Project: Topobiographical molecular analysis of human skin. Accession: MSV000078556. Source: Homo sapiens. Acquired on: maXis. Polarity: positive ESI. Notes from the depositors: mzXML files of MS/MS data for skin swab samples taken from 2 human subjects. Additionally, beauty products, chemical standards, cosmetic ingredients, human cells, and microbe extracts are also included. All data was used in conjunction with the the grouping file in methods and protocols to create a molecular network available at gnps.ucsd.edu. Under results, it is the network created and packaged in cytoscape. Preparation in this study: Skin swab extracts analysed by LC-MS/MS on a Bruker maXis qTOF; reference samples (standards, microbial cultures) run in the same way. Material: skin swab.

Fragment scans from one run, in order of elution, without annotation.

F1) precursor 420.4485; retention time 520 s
MAIN PEAKS: 133.0858, 151.0962, 152.0988, 403.3759, 404.3834
OTHER PEAKS: 123.0777, 134.0914, 144.0944, 147.9568, 151.1201, 169.1946, 215.1746, 217.1644, 339.1385

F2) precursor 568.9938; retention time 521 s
MAIN PEAKS: 115.1120, 117.0901, 173.1533, 231.1923, 233.1745, 241.2009, 243.1757, 253.1419, 269.7171, 270.2183, 298.7341, 299.2442, 301.2163, 357.2802

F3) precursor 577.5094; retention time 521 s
MAIN PEAKS: 117.0908, 173.1524, 269.7171, 298.7373, 568.9329, 569.4333, 569.9369, 571.4109, 571.9095
OTHER PEAKS: 115.1118, 214.1520, 231.1955, 233.1726, 327.7617

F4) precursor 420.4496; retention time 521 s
MAIN PEAKS: 151.0958, 403.3721, 404.3797
OTHER PEAKS: 89.0603, 133.0851, 141.1670, 152.0980, 161.0982, 171.1373, 195.1314, 197.2285, 253.2878, 337.1001, 405.3818

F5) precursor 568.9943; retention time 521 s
MAIN PEAKS: 115.1107, 117.0898, 173.1527, 175.1336, 214.1537, 231.1934, 233.1749, 269.7178, 289.2348, 291.2148, 298.7375, 299.2384, 327.7573, 347.2820

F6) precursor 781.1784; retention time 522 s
MAIN PEAKS: 115.1123, 117.0916, 173.1522, 231.1994, 233.1714, 337.1044, 341.2583, 365.1364, 778.5682, 778.6466, 778.6887, 779.4992, 779.5328, 779.5908

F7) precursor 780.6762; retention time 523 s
MAIN PEAKS: 115.1127, 117.0898, 173.1534, 231.1886, 233.1785, 252.1718, 283.2602, 337.1055, 365.1335, 763.6524, 772.5743, 777.5311, 778.5621, 778.6349

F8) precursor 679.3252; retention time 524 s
MAIN PEAKS: 337.1056, 365.1361, 366.1385
OTHER PEAKS: 209.1136, 241.2203, 283.2624, 284.2650, 338.1050, 367.1353, 405.3230, 675.5847, 676.5995, 677.4605, 677.5970

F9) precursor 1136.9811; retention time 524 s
MAIN PEAKS: 97.1019, 99.0434, 139.0898, 167.0860, 173.1530, 175.1300, 289.2414, 347.2739, 396.1604, 682.4705, 800.4092, 1119.8431, 1122.1973

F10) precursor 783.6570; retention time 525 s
MAIN PEAKS: 173.1536, 780.5925, 781.0934, 781.5948, 782.0955
OTHER PEAKS: 115.1115, 117.0927, 231.1938, 233.1745, 337.1047, 365.1352, 366.1419, 772.0838, 772.5911

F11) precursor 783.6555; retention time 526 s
MAIN PEAKS: 115.1118, 173.1528, 365.1375, 780.5915, 781.0940, 781.5917, 782.0977
OTHER PEAKS: 117.0914, 159.1373, 175.1311, 233.1725, 371.2474, 773.0789, 782.0095

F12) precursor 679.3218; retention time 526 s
MAIN PEAKS: 337.1061, 365.1358, 366.1392
OTHER PEAKS: 141.1158, 175.1406, 241.1927, 261.1087, 283.2633, 284.2685, 338.1051, 367.1411, 676.6024, 677.4711, 677.6038

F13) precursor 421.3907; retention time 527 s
MAIN PEAKS: 191.1823, 217.1581, 217.1933, 218.1617
OTHER PEAKS: 119.0824, 127.1481, 149.0232, 158.1058, 171.1399, 184.1251, 232.1754, 311.2377, 326.2582, 403.3313

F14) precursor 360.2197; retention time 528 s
MAIN PEAKS: 105.0328, 163.0755
OTHER PEAKS: 164.0789

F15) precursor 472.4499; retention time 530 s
MAIN PEAKS: 125.0610, 127.1160, 143.0689, 163.1487, 175.0130, 185.1279, 224.1086, 247.2450, 315.2609, 332.2532, 337.1078, 411.3693, 435.3531, 470.4031

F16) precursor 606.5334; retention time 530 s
MAIN PEAKS: 115.1104, 173.1517, 231.1977, 255.2303, 269.2483, 269.7195, 283.2627, 365.1360, 366.1380, 589.4615, 597.9490, 598.4578, 603.4568, 604.5509

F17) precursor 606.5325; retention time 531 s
MAIN PEAKS: 115.1107, 117.0897, 173.1530, 233.1708, 261.1144, 269.7195, 272.1968, 365.1361, 366.1388, 597.9548, 598.4555, 598.9528, 600.4329, 601.4401

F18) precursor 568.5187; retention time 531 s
MAIN PEAKS: 145.1000, 195.1011, 213.1129, 259.1662, 277.1791, 278.1830, 295.1898, 296.1942
OTHER PEAKS: 125.0968, 129.0558, 149.0962, 153.0911, 167.1053, 183.0992

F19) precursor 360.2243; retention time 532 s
MAIN PEAKS: 105.0330, 163.0753, 164.0782
OTHER PEAKS: 106.0383, 358.2844

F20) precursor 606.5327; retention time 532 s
MAIN PEAKS: 115.1128, 173.1529, 231.1947, 597.9534, 598.4560, 598.9534, 600.4293
OTHER PEAKS: 269.7168, 272.1974, 298.7404, 301.2159, 365.1343, 423.3604, 600.9320

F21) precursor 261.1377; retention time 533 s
MAIN PEAKS: 113.0617, 167.1039, 222.8989, 241.1924, 259.1207

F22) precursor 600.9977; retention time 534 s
MAIN PEAKS: 115.1119, 117.0901, 173.1542, 175.1312, 214.1523, 231.1928, 272.1978, 298.7397, 301.2155, 365.1371, 597.9505, 598.4561, 598.9590, 599.4332

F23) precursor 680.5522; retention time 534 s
MAIN PEAKS: 327.0762, 337.1045, 365.1346, 366.1401, 383.1415, 439.1990, 663.4525, 664.4556
OTHER PEAKS: 251.0501, 261.1105, 338.1057, 440.2013, 495.2662, 665.4618

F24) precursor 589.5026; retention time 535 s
MAIN PEAKS: 173.1524, 175.1329, 231.1965, 233.1772, 234.1790, 277.2157, 283.2574, 291.2177, 295.2275, 335.2155, 407.3023, 552.4688, 587.4099, 587.7504

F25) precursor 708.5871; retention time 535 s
MAIN PEAKS: 327.0776, 365.1347, 383.1383, 439.2032, 495.2658, 663.4525, 664.4601
OTHER PEAKS: 366.1401, 367.1396, 384.1427, 440.2013, 441.2084, 496.2561, 706.5740

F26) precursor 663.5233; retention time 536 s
MAIN PEAKS: 251.0451, 327.0764, 383.1385, 384.1448, 439.2024, 495.2689, 607.3923, 608.3863
OTHER PEAKS: 209.1165, 307.1091, 327.7676, 328.0808, 440.2079, 649.5292

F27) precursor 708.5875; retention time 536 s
MAIN PEAKS: 327.0753, 365.1340, 366.1397, 383.1402, 439.2053, 440.2063, 495.2664, 663.4520, 664.4563, 665.4600
OTHER PEAKS: 251.0411, 384.1458, 607.3928, 608.3901

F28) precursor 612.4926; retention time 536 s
MAIN PEAKS: 608.9441, 609.4470, 609.9476, 610.4492
OTHER PEAKS: 115.1109, 173.1534, 231.1958, 243.1741, 411.3595, 600.4291, 600.9297, 601.4296, 601.9309, 610.9538

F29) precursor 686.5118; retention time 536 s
MAIN PEAKS: 157.1241, 229.1404, 272.1935, 281.0393, 281.2440, 302.2410, 383.1305, 441.2249, 496.2797, 498.2749, 611.4169, 665.4580, 666.4672, 683.4939

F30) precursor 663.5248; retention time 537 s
MAIN PEAKS: 251.0472, 327.0766, 383.1400, 384.1448, 439.2019, 440.2060, 495.2674, 551.3365, 607.3889, 608.3961
OTHER PEAKS: 307.1059, 328.0814, 496.2693, 661.4720

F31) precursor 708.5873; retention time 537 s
MAIN PEAKS: 327.0763, 365.1349, 366.1350, 383.1404, 439.2033, 440.2068, 495.2688, 607.3901, 663.4557, 664.4571, 665.4696
OTHER PEAKS: 307.1111, 328.0766, 496.2678

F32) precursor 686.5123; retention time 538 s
MAIN PEAKS: 206.1382, 215.1584, 233.1727, 253.2138, 281.2460, 384.1509, 429.2917, 609.4134, 665.4678, 666.4610, 667.4736, 683.4782, 683.5566, 684.5116

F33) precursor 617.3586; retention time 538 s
MAIN PEAKS: 119.0894, 173.1544, 191.1416, 231.1986, 233.1745, 269.7160, 280.1855, 290.2230, 303.1231, 346.1983, 411.3554, 598.5793, 614.4902, 615.4539

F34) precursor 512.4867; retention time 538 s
MAIN PEAKS: 105.0671, 211.1331, 213.1338
OTHER PEAKS: 99.0444, 111.0811, 131.0847, 159.1133, 177.1329, 181.1971, 195.1406, 210.8337, 212.1428, 238.1545, 298.2308

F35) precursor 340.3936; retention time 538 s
MAIN PEAKS: 105.0332, 163.0751, 338.1062
OTHER PEAKS: 116.9682, 123.1131, 149.1348, 152.9787, 164.0824, 220.0938, 222.1132, 226.0987, 294.2098, 337.1054

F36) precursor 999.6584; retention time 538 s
MAIN PEAKS: 337.1044, 338.1080
OTHER PEAKS: 439.2191, 685.4346, 686.4382

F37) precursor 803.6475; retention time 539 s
MAIN PEAKS: 112.0867, 141.1134, 496.2536, 733.5052, 734.5107
OTHER PEAKS: 291.2230, 301.2048, 495.2733, 496.2868, 641.5541, 663.4548, 800.5917, 801.1012, 801.5139

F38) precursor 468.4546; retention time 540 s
MAIN PEAKS: 177.1273, 195.1372
OTHER PEAKS: 93.0712, 111.0805, 119.0850, 133.8567, 151.1100, 159.1169, 178.1278, 271.2037, 428.3829, 429.3671, 433.3704, 451.3799

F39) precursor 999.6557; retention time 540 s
MAIN PEAKS: 337.1049, 338.1078
OTHER PEAKS: 335.1774, 339.1071, 663.4498, 685.4358, 686.4305, 687.4432, 743.4578

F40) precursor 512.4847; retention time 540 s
MAIN PEAKS: 177.0885, 193.1238, 211.1311, 233.1730
OTHER PEAKS: 99.0478, 105.0304, 113.0608, 115.1090, 117.0864, 138.9936, 171.0596, 215.8636, 423.3442, 510.3993

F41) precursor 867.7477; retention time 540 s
MAIN PEAKS: 115.1103, 117.0897, 118.0955, 173.1510, 174.1473, 231.1949, 250.2180, 255.2322, 256.2359, 309.2713, 444.8261, 480.3962, 864.6361, 865.6629

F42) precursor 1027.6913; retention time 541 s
MAIN PEAKS: 365.1355, 366.1389
OTHER PEAKS: 149.0958, 205.1189, 367.1418, 495.2652, 496.2743, 664.4489, 685.4323, 686.4422, 687.4434

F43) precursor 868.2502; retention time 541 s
MAIN PEAKS: 115.1109, 117.0921, 173.1537, 175.1366, 231.1981, 233.1786, 255.2308, 289.2372, 307.7656, 309.2789, 523.3411, 786.0957, 865.5871, 865.6749

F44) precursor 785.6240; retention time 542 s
MAIN PEAKS: 783.0706, 783.5745, 784.0758
OTHER PEAKS: 115.1117, 173.1549, 231.1949, 272.1958, 365.1346, 781.5983, 782.0997, 782.5989

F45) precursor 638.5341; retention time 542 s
MAIN PEAKS: 115.1107, 117.0914, 173.1538, 289.2380, 626.9714, 627.4730, 627.9826, 635.4885, 635.9908, 636.4940, 636.9918
OTHER PEAKS: 175.1365, 298.7408, 359.2610

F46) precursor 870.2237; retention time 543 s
MAIN PEAKS: 173.1522, 867.6536, 868.1557, 868.6591
OTHER PEAKS: 115.1117, 117.0932, 123.1197, 174.1571, 175.1327, 214.1552, 231.1980, 233.1745, 255.2330, 369.2478

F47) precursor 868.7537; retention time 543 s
MAIN PEAKS: 115.1146, 117.0915, 118.0935, 173.1528, 231.1917, 233.1732, 234.1761, 255.2303, 278.2546, 296.2671, 365.1354, 629.4266, 865.5073, 865.6932

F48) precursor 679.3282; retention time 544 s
MAIN PEAKS: 327.0767, 337.1061, 365.1359, 366.1359, 383.1401, 384.1423, 439.2020, 440.2046, 495.2645, 663.4538, 664.4555
OTHER PEAKS: 283.2650, 338.1049, 665.4537

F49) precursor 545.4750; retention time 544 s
MAIN PEAKS: 127.1139, 193.0198, 193.1922, 209.2200, 251.1814, 272.1967, 281.2475, 283.2970, 305.1515, 338.1158, 482.9229, 525.4794, 543.3920, 543.4282

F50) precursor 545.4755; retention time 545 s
MAIN PEAKS: 119.0829, 141.1164, 145.0977, 151.0762, 233.0759, 242.2157, 261.1442, 281.2559, 283.2702, 312.7527, 337.1025, 338.1146, 526.3640, 543.3965

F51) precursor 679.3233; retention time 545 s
MAIN PEAKS: 327.0784, 337.1040, 338.1088, 365.1364, 366.1382, 383.1407, 439.2029, 495.2617, 663.4547, 664.4572
OTHER PEAKS: 283.2642, 307.1105, 384.1408, 607.3912

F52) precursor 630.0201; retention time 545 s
MAIN PEAKS: 115.1103, 117.0887, 173.1530, 231.1949, 233.1744, 243.1752, 269.7201, 281.2446, 283.2629, 301.2180, 626.9711, 627.4746, 627.9810, 628.4800

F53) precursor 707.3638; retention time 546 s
MAIN PEAKS: 365.1358, 366.1380
OTHER PEAKS: 269.2413, 309.2760, 311.2895, 367.1391, 383.1429, 439.2005, 663.4509, 704.5785, 704.6389, 705.4904, 705.5506, 705.6403

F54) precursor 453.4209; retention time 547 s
MAIN PEAKS: 107.0837, 121.0995, 135.1207, 179.1733, 191.1773, 201.1666, 215.1804, 219.2185, 243.2134, 257.2426, 263.2001, 393.3460, 409.3453, 421.3419

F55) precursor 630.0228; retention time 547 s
MAIN PEAKS: 115.1120, 173.1538, 174.1551, 231.1956, 232.1993, 233.1748, 269.7171, 299.2430, 405.3207, 411.3620, 626.9738, 627.4730, 627.9766, 628.4777

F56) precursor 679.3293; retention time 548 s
MAIN PEAKS: 337.1049, 365.1354, 366.1392
OTHER PEAKS: 147.1116, 251.0427, 283.2641, 284.2676, 327.0752, 338.1107, 383.1364, 663.4556, 664.4531, 677.4753, 677.5261

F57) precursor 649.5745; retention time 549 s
MAIN PEAKS: 337.1044, 338.1081
OTHER PEAKS: 255.2308, 283.2664, 339.1082, 645.9537, 646.4584, 646.5991, 646.9607, 647.4608, 647.4901, 647.5635, 647.6014

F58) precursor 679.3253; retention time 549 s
MAIN PEAKS: 337.1049, 365.1367, 366.1379
OTHER PEAKS: 173.1481, 283.2646, 284.2663, 338.1075, 339.1181, 383.1419, 663.4534, 676.5050, 676.6113, 677.5059, 677.6120

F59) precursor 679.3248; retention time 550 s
MAIN PEAKS: 337.1039, 365.1348, 366.1384
OTHER PEAKS: 233.1769, 283.2590, 338.1075, 339.1088, 367.1402, 383.1409, 439.2035, 495.2614, 663.4472, 664.4638, 677.5225

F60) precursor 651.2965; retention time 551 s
MAIN PEAKS: 337.1040, 338.1039
OTHER PEAKS: 173.1554, 232.1993, 256.2394, 267.2308, 307.1536, 339.1065, 615.4991, 648.4340, 648.5430, 648.9396, 649.4550, 649.5318

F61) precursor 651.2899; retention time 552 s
MAIN PEAKS: 337.1046, 338.1082
OTHER PEAKS: 233.1696, 323.2953, 361.2365, 378.1296, 379.2467, 380.2495, 405.3335, 648.4309, 648.5383, 648.9266, 649.4459, 649.4855

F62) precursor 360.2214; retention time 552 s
MAIN PEAKS: 105.0328, 163.0757
OTHER PEAKS: 106.0354, 164.0782

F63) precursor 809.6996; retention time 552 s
MAIN PEAKS: 115.1098, 117.0886, 173.1529, 175.1306, 227.1969, 233.1723, 283.2635, 284.2680, 365.1312, 801.1119, 806.6173, 807.5401, 807.6106, 809.7116

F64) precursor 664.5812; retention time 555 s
MAIN PEAKS: 115.1129, 141.1138, 173.1512, 269.2480, 365.1408, 655.9929, 656.4914, 656.9938, 658.9980, 661.4553, 661.5134, 662.4884, 662.5382, 662.5803

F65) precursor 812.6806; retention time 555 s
MAIN PEAKS: 365.1359, 809.6149, 810.1160, 810.6161, 811.1203
OTHER PEAKS: 115.1126, 117.0897, 173.1547, 174.1561, 175.1308, 231.1929, 283.2610, 366.1354, 801.6027

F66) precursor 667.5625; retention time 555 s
MAIN PEAKS: 173.1526, 655.9881, 656.4980, 658.9776, 664.5107, 665.0120, 665.5151, 666.0171
OTHER PEAKS: 115.1123, 175.1314, 231.1940, 289.2344, 663.5508, 664.1559

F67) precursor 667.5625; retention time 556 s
MAIN PEAKS: 655.9948, 664.5111, 665.0128, 665.5126
OTHER PEAKS: 115.1117, 117.0899, 173.1536, 174.1585, 231.1986, 291.2145, 311.2219, 656.4946, 659.4749, 666.0089

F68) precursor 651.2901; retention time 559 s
MAIN PEAKS: 337.1041, 338.1072
OTHER PEAKS: 112.0864, 117.0914, 173.1523, 175.1291, 231.1885, 267.1584, 305.2417, 361.2383, 379.2499, 647.5232, 648.4339, 649.5448

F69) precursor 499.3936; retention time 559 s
MAIN PEAKS: 103.0525, 125.0589, 143.0690, 144.0743, 161.0805, 219.1095, 226.9543, 240.1498, 253.2116, 271.2003, 393.2646, 396.3857, 465.3961, 483.4055

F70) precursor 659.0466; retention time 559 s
MAIN PEAKS: 115.1113, 173.1524, 231.1952, 233.1769, 269.7183, 298.7372, 309.2790, 347.2823, 356.7805, 357.2875, 655.9957, 656.4976, 657.0009, 657.4894

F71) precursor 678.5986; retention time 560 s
MAIN PEAKS: 337.1038, 365.1354, 366.1386
OTHER PEAKS: 255.2312, 283.2631, 338.1063, 367.1378, 675.4733, 675.9790, 676.4946, 676.6077

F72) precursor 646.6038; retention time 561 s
MAIN PEAKS: 115.1098, 117.0896, 121.1049, 173.1534, 233.1743, 253.2161, 281.2416, 309.2738, 337.1044, 644.5857
OTHER PEAKS: 292.2247, 643.4905, 644.4943, 644.9017

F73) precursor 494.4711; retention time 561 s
MAIN PEAKS: 99.0452, 105.0328, 133.1009, 163.0769, 175.1129, 193.1226, 194.1238, 297.2789
OTHER PEAKS: 93.0701, 105.0690, 134.1013, 195.1276, 298.2816, 449.3884

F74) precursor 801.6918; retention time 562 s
MAIN PEAKS: 115.1123, 117.0881, 173.1544, 174.1574, 175.1343, 231.1972, 232.1976, 233.1721, 327.7631, 347.2746, 488.3253, 798.6105, 799.5632, 799.5825

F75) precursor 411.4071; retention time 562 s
MAIN PEAKS: 95.0844, 107.0837, 109.0618, 121.1027, 145.0953, 155.0811, 159.1224, 187.1497, 227.1875, 269.2230, 273.2540, 325.2816, 327.3320, 409.3807

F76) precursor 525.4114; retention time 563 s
MAIN PEAKS: 183.1370, 193.1259, 255.1892, 257.2587, 261.2187, 270.2746, 271.2168, 279.2322, 283.2234, 325.3158, 509.4022, 522.5576, 523.4342, 523.5585

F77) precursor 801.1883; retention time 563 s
MAIN PEAKS: 115.1127, 117.0886, 173.1538, 175.1351, 231.1962, 233.1754, 291.2174, 298.7322, 301.2203, 327.7681, 405.3150, 463.3610, 719.5283, 799.6226

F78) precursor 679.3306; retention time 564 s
MAIN PEAKS: 337.1053, 365.1363, 366.1396
OTHER PEAKS: 173.1526, 255.2318, 283.2613, 338.1092, 367.1460, 676.6052, 677.4432, 677.5338, 677.6048

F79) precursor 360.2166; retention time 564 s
MAIN PEAKS: 105.0328, 163.0756
OTHER PEAKS: 106.0337, 164.0788

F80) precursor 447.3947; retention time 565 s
MAIN PEAKS: 149.0225, 167.0332
OTHER PEAKS: 121.0294, 141.1626, 149.0958, 150.0280, 151.0236, 155.0677, 185.1579, 195.1232, 297.2665, 361.0222, 365.1351, 430.0966

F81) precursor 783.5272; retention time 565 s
MAIN PEAKS: 337.1041, 338.1091, 781.6183
OTHER PEAKS: 213.1495, 231.1943, 243.1790, 255.2302, 336.8541, 343.2043, 365.1307, 444.2979, 469.3089, 780.5955, 781.5770

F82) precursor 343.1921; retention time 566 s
MAIN PEAKS: 105.0330, 163.0744, 164.0798
OTHER PEAKS: 119.0827, 133.0838, 146.1124, 147.0826, 174.9851, 252.8666, 289.2139, 292.1938, 293.2007, 309.2067, 341.2680

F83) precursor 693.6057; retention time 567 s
MAIN PEAKS: 115.1074, 117.0898, 173.1522, 174.1566, 175.1342, 255.2321, 269.7238, 281.2490, 381.1143, 527.3935, 685.0125, 690.5898, 691.4604, 691.5823

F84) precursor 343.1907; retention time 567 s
MAIN PEAKS: 105.0315, 163.0751, 164.0826
OTHER PEAKS: 106.0406, 117.0676, 211.1973, 292.2108, 341.2610

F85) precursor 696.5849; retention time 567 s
MAIN PEAKS: 115.0752, 255.2287, 693.5284, 694.0327, 694.5320, 695.0324
OTHER PEAKS: 115.1124, 117.0942, 173.1527, 231.1921, 269.7155, 381.1060, 692.5993, 694.6129

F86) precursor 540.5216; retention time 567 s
MAIN PEAKS: 133.0995, 193.1220, 211.1317
OTHER PEAKS: 99.0426, 109.0638, 129.0550, 134.1067, 175.1107, 239.1605, 250.2560, 261.1155, 522.4874, 523.4897, 538.5276

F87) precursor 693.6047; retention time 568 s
MAIN PEAKS: 115.1122, 117.0902, 173.1531, 174.1557, 255.2316, 256.2330, 281.2462, 327.7585, 685.0115, 685.5128, 686.0277, 690.5355, 691.5051, 691.5942

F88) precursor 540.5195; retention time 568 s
MAIN PEAKS: 133.1030, 175.1121, 193.1215, 211.1328, 212.1346, 231.1855, 504.4828, 522.4822
OTHER PEAKS: 99.0434, 147.1159, 243.1728, 250.2546, 282.2789, 538.5255

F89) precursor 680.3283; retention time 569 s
MAIN PEAKS: 337.1049, 365.1368, 366.1388
OTHER PEAKS: 175.1354, 338.1085, 367.1415, 379.2535, 678.6101

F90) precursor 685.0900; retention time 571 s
MAIN PEAKS: 115.1117, 173.1528, 174.1572, 233.1749, 269.7205, 272.1945, 298.7430, 301.2170, 327.7603, 356.7827, 359.2613, 682.5041, 683.1811, 683.4962

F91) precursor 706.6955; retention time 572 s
MAIN PEAKS: 365.1341, 366.1398
OTHER PEAKS: 141.1136, 173.1518, 227.1983, 231.2029, 233.1652, 281.2455, 283.2609, 310.2867, 704.4863, 704.6038, 704.6485, 705.0067
